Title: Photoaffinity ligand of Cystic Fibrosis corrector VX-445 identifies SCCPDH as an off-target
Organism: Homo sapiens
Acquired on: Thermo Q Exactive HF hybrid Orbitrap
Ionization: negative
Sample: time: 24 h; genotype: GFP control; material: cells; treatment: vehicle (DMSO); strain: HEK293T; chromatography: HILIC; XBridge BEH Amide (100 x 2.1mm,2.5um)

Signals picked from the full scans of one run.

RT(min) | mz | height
1.22 | 327.254 | 2.4e4
1.23 | 239.129 | 8.5e4
1.23 | 169.833 | 5.9e4
1.23 | 291.160 | 6.7e4
1.23 | 226.995 | 4.8e4
1.23 | 155.143 | 3.6e4
1.24 | 479.213 | 7.1e4
1.24 | 337.206 | 6.3e4
1.24 | 255.197 | 4.3e4
1.24 | 323.172 | 4.0e4
1.24 | 293.050 | 3.8e4
1.24 | 381.232 | 3.8e4
1.24 | 283.080 | 3.7e4
1.24 | 295.155 | 2.2e5
1.24 | 249.150 | 3.7e4
1.24 | 227.165 | 2.5e4
1.24 | 195.139 | 2.4e4
1.25 | 353.200 | 1.0e5
1.25 | 247.044 | 4.3e4
1.25 | 96.960 | 3.5e4
1.25 | 297.047 | 2.8e4
1.25 | 299.259 | 2.6e4
1.25 | 565.287 | 2.4e4
1.25 | 209.154 | 6.2e4
1.25 | 271.228 | 2.8e4
1.25 | 313.239 | 2.8e4
1.25 | 235.170 | 1.2e5
1.25 | 465.198 | 4.0e4
1.25 | 283.192 | 2.7e4
1.26 | 106.041 | 1.9e5
1.26 | 257.819 | 1.6e5
1.26 | 255.822 | 1.4e5
1.26 | 417.211 | 1.1e5
1.26 | 435.224 | 4.9e4
1.26 | 565.012 | 2.4e4
1.26 | 199.805 | 2.1e5
1.26 | 463.219 | 1.4e5
1.26 | 537.256 | 9.9e4
1.26 | 207.139 | 7.8e4
1.26 | 391.161 | 7.6e4
1.26 | 521.261 | 5.8e4
1.26 | 199.133 | 4.8e4
1.26 | 201.802 | 4.4e4
1.26 | 116.995 | 3.6e4
1.26 | 451.219 | 3.6e4
1.26 | 423.187 | 3.4e4
1.26 | 373.045 | 3.3e4
1.26 | 472.010 | 2.9e4
1.26 | 243.196 | 2.9e4
1.26 | 519.245 | 2.6e4
1.26 | 535.240 | 2.4e4
1.27 | 293.176 | 2.1e5
1.27 | 447.224 | 7.7e4
1.27 | 433.208 | 3.7e4
1.27 | 475.219 | 3.6e4
1.27 | 491.214 | 3.4e4
1.27 | 230.986 | 2.8e4
1.27 | 477.198 | 2.5e4
1.27 | 171.831 | 2.4e4
1.27 | 435.187 | 1.7e5
1.27 | 267.160 | 8.2e4
1.27 | 213.149 | 7.0e4
1.27 | 259.816 | 5.4e4
1.27 | 285.207 | 3.5e4
1.27 | 595.298 | 3.3e4
1.27 | 270.171 | 2.8e4
1.28 | 253.144 | 1.2e5
1.28 | 509.224 | 6.4e4
1.28 | 389.182 | 6.0e4
1.28 | 286.996 | 3.4e4
1.28 | 451.182 | 3.3e4
1.28 | 464.222 | 3.3e4
1.28 | 441.253 | 3.1e4
1.28 | 549.256 | 2.7e4
1.28 | 525.255 | 2.7e4
1.28 | 343.213 | 2.6e4
1.28 | 685.330 | 2.5e4
1.28 | 193.086 | 2.5e4
1.28 | 183.011 | 2.5e4
1.28 | 505.230 | 2.5e4
1.28 | 151.112 | 2.4e4
1.28 | 474.007 | 2.4e4
1.28 | 138.019 | 1.6e5
1.28 | 611.293 | 4.6e4
1.28 | 255.160 | 3.4e4
1.28 | 229.181 | 2.5e4
1.29 | 100.933 | 1.5e5
1.29 | 397.227 | 5.4e4
1.29 | 477.234 | 5.1e4
1.29 | 315.181 | 4.7e4
1.29 | 449.203 | 4.7e4
1.29 | 180.989 | 4.5e4
1.29 | 509.260 | 3.5e4
1.29 | 403.161 | 3.2e4
1.29 | 271.192 | 3.2e4
1.29 | 265.181 | 3.1e4
1.29 | 337.184 | 2.9e4
1.29 | 243.160 | 1.1e5
1.29 | 375.166 | 5.3e4
1.29 | 403.197 | 5.0e4
1.29 | 243.124 | 4.7e4
1.29 | 325.166 | 4.6e4
1.29 | 185.118 | 4.4e4
1.29 | 377.145 | 3.7e4
1.29 | 337.029 | 3.4e4
1.29 | 505.266 | 3.0e4
1.29 | 269.176 | 2.7e4
1.29 | 431.192 | 2.6e4
1.29 | 447.187 | 2.6e4
1.29 | 299.186 | 2.5e4
1.29 | 327.145 | 2.5e4
1.29 | 387.166 | 2.5e4
1.29 | 551.033 | 2.4e4
1.29 | 445.208 | 2.4e4
1.29 | 373.187 | 5.4e4
1.29 | 383.015 | 4.2e4
1.29 | 257.176 | 3.4e4
1.29 | 405.177 | 3.0e4
1.29 | 419.229 | 2.9e4
1.29 | 244.985 | 2.9e4
1.29 | 417.177 | 2.8e4
1.29 | 437.203 | 2.8e4
1.29 | 507.028 | 2.4e4
1.29 | 367.019 | 2.4e4
1.30 | 182.987 | 2.9e4
1.30 | 111.044 | 2.8e4
1.30 | 283.155 | 2.5e4
1.30 | 445.012 | 2.5e4
1.30 | 167.107 | 1.0e5
1.30 | 227.129 | 6.1e4
1.30 | 429.213 | 6.0e4
1.30 | 431.228 | 5.2e4
1.30 | 194.988 | 4.4e4
1.31 | 215.165 | 6.4e4
1.31 | 301.166 | 3.9e4
1.31 | 453.018 | 2.5e4
1.31 | 461.239 | 2.4e4
1.31 | 461.203 | 2.4e4
1.31 | 341.160 | 1.2e5
1.31 | 229.144 | 8.3e4
1.31 | 93.009 | 8.1e4
1.31 | 283.111 | 6.4e4
1.31 | 113.060 | 5.4e4
1.31 | 309.153 | 4.0e4
1.31 | 252.073 | 3.8e4
1.31 | 465.018 | 3.6e4
1.31 | 270.208 | 3.5e4
1.31 | 529.030 | 2.5e4
1.31 | 285.171 | 2.5e4
1.31 | 551.271 | 2.4e4
1.32 | 171.102 | 1.8e5
1.32 | 99.045 | 1.1e5
1.32 | 373.150 | 3.1e4
1.32 | 153.091 | 2.6e4
1.32 | 219.030 | 9.8e4
1.32 | 121.029 | 9.8e4
1.32 | 187.007 | 7.7e4
1.32 | 347.135 | 5.9e4
1.32 | 361.150 | 5.8e4
1.32 | 146.054 | 5.1e4
1.32 | 335.135 | 5.1e4
1.32 | 201.149 | 4.8e4
1.32 | 144.045 | 3.7e4
1.32 | 349.150 | 3.2e4
1.32 | 283.137 | 3.0e4
1.32 | 353.004 | 3.0e4
1.32 | 473.004 | 2.7e4
1.32 | 321.119 | 2.5e4
1.32 | 215.129 | 9.4e4
1.32 | 215.092 | 9.1e4
1.32 | 295.137 | 2.6e4
1.33 | 167.836 | 7.5e4
1.33 | 187.133 | 6.7e4
1.33 | 97.066 | 6.4e4
1.33 | 213.113 | 4.1e4
1.33 | 423.007 | 3.8e4
1.33 | 287.150 | 3.5e4
1.33 | 519.026 | 2.7e4
1.33 | 421.172 | 2.5e4
1.33 | 239.092 | 7.4e4
1.33 | 315.145 | 5.4e4
1.33 | 515.015 | 2.9e4
1.33 | 335.013 | 2.8e4
1.33 | 299.026 | 2.6e4
1.33 | 595.023 | 2.4e4
1.34 | 106.040 | 2.1e5
1.34 | 199.097 | 1.0e5
1.34 | 146.987 | 4.2e4
1.34 | 170.833 | 2.5e4
1.34 | 467.014 | 2.4e4
1.34 | 87.009 | 7.1e4
1.34 | 305.124 | 5.0e4
1.34 | 257.103 | 3.9e4
1.34 | 333.119 | 3.9e4
1.35 | 227.092 | 2.0e5
1.35 | 155.071 | 6.2e4
1.35 | 307.159 | 5.1e4
1.35 | 157.086 | 4.9e4
1.35 | 139.076 | 2.5e4
1.35 | 493.013 | 2.4e4
1.35 | 213.015 | 7.2e4
1.35 | 257.139 | 5.5e4
1.35 | 155.107 | 4.0e4
1.35 | 99.926 | 2.8e4
1.36 | 173.118 | 1.2e5
1.36 | 241.108 | 1.1e5
1.36 | 419.192 | 1.0e5
1.36 | 333.156 | 9.3e4
1.36 | 172.991 | 7.1e4
1.36 | 273.134 | 7.1e4
1.36 | 407.192 | 6.7e4
1.36 | 271.119 | 4.3e4
1.36 | 162.982 | 4.1e4
1.36 | 465.234 | 4.1e4
1.36 | 347.171 | 3.4e4
1.36 | 319.140 | 3.3e4
1.36 | 421.208 | 2.6e4
1.36 | 369.035 | 2.5e4
1.36 | 567.266 | 2.4e4
1.36 | 317.124 | 1.1e5
1.36 | 289.129 | 9.2e4
1.36 | 391.197 | 6.4e4
1.36 | 493.229 | 5.7e4
1.36 | 127.039 | 4.5e4
1.36 | 393.177 | 3.0e4
1.36 | 183.102 | 2.9e4
1.36 | 331.002 | 2.4e4
1.36 | 481.229 | 3.8e4
1.36 | 301.012 | 3.1e4
1.36 | 379.161 | 2.9e4
1.36 | 197.081 | 2.6e4
1.37 | 201.113 | 1.6e5
1.37 | 345.155 | 1.2e5
1.37 | 317.160 | 6.9e4
1.37 | 363.166 | 2.8e4
1.37 | 241.144 | 9.7e4
1.37 | 269.140 | 3.3e4
1.37 | 230.989 | 2.6e4
1.38 | 108.045 | 3.2e4
1.38 | 461.007 | 2.4e4
1.39 | 185.081 | 9.9e4
1.39 | 255.124 | 3.2e4
1.39 | 505.011 | 2.7e4
1.39 | 106.040 | 8.3e4
1.39 | 483.008 | 3.2e4
1.39 | 195.139 | 8.6e4
1.39 | 176.998 | 4.1e4
1.40 | 239.129 | 1.6e5
1.40 | 135.970 | 8.3e4
1.40 | 125.096 | 3.8e4
1.40 | 236.096 | 1.3e5
1.40 | 331.140 | 4.2e4
1.40 | 329.161 | 3.7e4
1.41 | 128.996 | 3.0e4
1.42 | 214.145 | 1.9e5
1.42 | 159.102 | 6.2e4
1.43 | 209.004 | 4.4e4
1.43 | 180.878 | 4.0e4
1.43 | 287.114 | 3.1e4
1.43 | 301.129 | 2.5e4
1.43 | 178.880 | 1.1e5
1.43 | 170.985 | 9.0e4
1.43 | 359.171 | 3.2e4
1.43 | 169.086 | 3.1e4
1.43 | 217.108 | 2.4e4
1.43 | 341.160 | 6.8e4
1.43 | 160.062 | 2.5e4
1.43 | 223.020 | 2.4e4
1.44 | 297.171 | 1.9e5
1.44 | 740.548 | 1.6e5
1.44 | 144.991 | 5.8e4
1.44 | 157.872 | 3.1e4
1.44 | 259.119 | 9.2e4
1.45 | 155.873 | 9.3e4
1.45 | 200.129 | 6.2e4
1.45 | 235.170 | 3.1e4
1.45 | 225.007 | 2.7e4
1.46 | 261.134 | 6.6e4
1.46 | 802.563 | 4.1e4
1.46 | 229.108 | 3.9e4
1.46 | 750.531 | 2.9e4
1.46 | 776.546 | 8.6e4
1.46 | 171.066 | 6.8e4
1.46 | 513.019 | 3.4e4
1.46 | 499.004 | 3.0e4
1.46 | 545.026 | 2.8e4
1.46 | 527.035 | 2.7e4
1.46 | 552.274 | 4.5e4
1.46 | 459.011 | 3.9e4
1.46 | 127.076 | 2.8e4
1.46 | 566.311 | 2.5e4
1.47 | 528.273 | 6.3e4
1.47 | 463.022 | 5.1e4
1.47 | 481.013 | 4.9e4
1.47 | 509.288 | 4.7e4
1.47 | 694.432 | 3.4e4
1.47 | 477.002 | 2.8e4
1.47 | 531.010 | 2.6e4
1.47 | 301.121 | 2.5e4
1.47 | 443.016 | 2.5e4
1.47 | 523.023 | 2.4e4
1.47 | 540.331 | 1.7e5
1.47 | 506.289 | 1.7e5
1.47 | 566.347 | 1.2e5
1.47 | 186.113 | 1.1e5
1.47 | 483.152 | 1.0e5
1.47 | 241.072 | 8.2e4
1.47 | 391.289 | 7.3e4
1.47 | 199.170 | 7.3e4
1.47 | 417.000 | 6.8e4
1.47 | 572.385 | 6.8e4
1.47 | 255.088 | 6.8e4
1.47 | 594.342 | 6.8e4
1.47 | 226.978 | 6.7e4
1.47 | 538.315 | 6.5e4
1.47 | 449.007 | 6.4e4
1.47 | 478.294 | 5.9e4
1.47 | 511.183 | 5.8e4
1.47 | 371.059 | 4.7e4
1.47 | 526.352 | 4.5e4
1.47 | 445.032 | 4.4e4
1.47 | 249.078 | 4.0e4
1.47 | 480.310 | 4.0e4
1.47 | 434.991 | 3.1e4
1.47 | 364.995 | 3.0e4
1.47 | 469.136 | 3.0e4
1.47 | 466.997 | 2.9e4
1.47 | 452.278 | 2.9e4
1.47 | 411.010 | 2.7e4
1.47 | 455.154 | 2.7e4
1.47 | 395.257 | 2.5e4
1.47 | 747.568 | 2.4e4
1.48 | 207.012 | 2.0e5
1.48 | 485.338 | 1.9e5
1.48 | 568.363 | 5.8e4
1.48 | 413.025 | 5.3e4
1.48 | 409.272 | 4.3e4
1.48 | 797.606 | 4.2e4
1.48 | 427.005 | 3.7e4
1.48 | 394.999 | 3.6e4
1.48 | 509.008 | 3.4e4
1.48 | 554.289 | 3.0e4
1.48 | 136.862 | 3.0e4
1.48 | 252.994 | 2.9e4
1.48 | 285.126 | 2.7e4
1.48 | 379.004 | 2.5e4
1.48 | 137.024 | 1.8e5
1.48 | 93.034 | 6.0e4
1.48 | 171.011 | 6.0e4
1.48 | 478.258 | 4.0e4
1.48 | 173.046 | 2.4e4
1.48 | 447.011 | 2.4e4
1.49 | 159.066 | 2.1e5
1.49 | 431.016 | 6.7e4
1.49 | 384.994 | 5.2e4
1.49 | 495.029 | 4.0e4
1.49 | 226.801 | 3.8e4
1.49 | 185.027 | 3.1e4
1.49 | 444.995 | 3.0e4
1.49 | 409.236 | 2.6e4
1.49 | 395.035 | 2.5e4
1.49 | 399.010 | 9.3e4
1.49 | 115.076 | 7.9e4
1.49 | 126.904 | 7.4e4
1.49 | 334.998 | 5.0e4
1.49 | 377.008 | 2.9e4
1.49 | 302.991 | 2.9e4
1.49 | 441.020 | 2.8e4
1.49 | 382.999 | 2.7e4
1.49 | 409.014 | 2.6e4
1.50 | 224.803 | 7.1e4
1.50 | 415.005 | 3.0e4
1.50 | 491.017 | 2.9e4
1.50 | 127.000 | 2.8e4
1.50 | 477.038 | 2.7e4
1.50 | 346.997 | 2.5e4
1.50 | 599.321 | 1.4e5
1.50 | 381.019 | 6.6e4
1.50 | 354.052 | 5.7e4
1.50 | 524.300 | 5.4e4
1.50 | 199.007 | 4.1e4
1.50 | 597.305 | 3.9e4
1.50 | 365.008 | 2.8e4
1.50 | 362.993 | 2.5e4
1.50 | 367.003 | 7.6e4
1.50 | 115.039 | 5.2e4
1.50 | 136.862 | 2.7e4
1.51 | 349.013 | 5.5e4
1.51 | 307.112 | 4.4e4
1.51 | 352.988 | 4.0e4
1.52 | 106.041 | 5.9e4
1.52 | 133.991 | 2.4e4
1.54 | 145.086 | 3.8e4
1.55 | 201.076 | 6.5e4
1.55 | 106.040 | 4.7e4
1.56 | 162.838 | 9.1e4
1.56 | 136.862 | 3.7e4
1.56 | 240.911 | 2.8e4
1.57 | 160.841 | 9.4e4
1.57 | 164.835 | 3.0e4
